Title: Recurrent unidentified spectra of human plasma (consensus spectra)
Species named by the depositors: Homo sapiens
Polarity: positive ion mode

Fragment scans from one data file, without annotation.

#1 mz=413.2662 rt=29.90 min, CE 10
m/z:
282.9051; 300.8632; 413.2663
Abund:
12; 17; 999

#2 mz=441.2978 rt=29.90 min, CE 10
m/z:
133.0839; 226.9497; 315.1794; 316.1817; 441.2957
Abund:
6; 12; 105; 8; 999

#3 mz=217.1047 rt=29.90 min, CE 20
m/z:
72.0803; 80.9474; 84.9593; 90.9763; 114.9711; 172.9773; 174.9684; 176.9718; 194.9434; 194.9822; 198.1124; 199.9965; 200.1280; 217.1047
Abund:
13; 19; 19; 7; 20; 11; 7; 38; 15; 19; 7; 7; 10; 999

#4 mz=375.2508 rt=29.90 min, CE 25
m/z:
72.0810; 80.9478; 90.0912; 90.9766; 230.9164; 241.0018; 254.8886; 264.8730; 282.8836; 330.8128; 335.1162; 335.1669; 353.1277; 375.2505
Abund:
149; 30; 25; 26; 33; 22; 21; 77; 85; 31; 27; 87; 49; 999

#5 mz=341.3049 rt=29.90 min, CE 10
m/z:
80.9479; 253.8792; 267.2679; 271.8898; 276.9540; 294.9650; 297.9061; 301.1406; 311.9923; 312.9130; 315.9168; 318.9069; 324.1913; 341.3048
Abund:
43; 36; 15; 15; 27; 22; 13; 58; 25; 13; 11; 13; 12; 999

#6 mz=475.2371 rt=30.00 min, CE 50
m/z:
56.9652; 57.0702; 71.0857; 179.0017; 187.1009; 197.0123; 203.0957; 205.1113; 215.0228; 222.9915; 223.1218; 241.0021; 309.1374; 327.1482
Abund:
999; 71; 75; 91; 74; 940; 74; 407; 611; 254; 123; 670; 176; 64
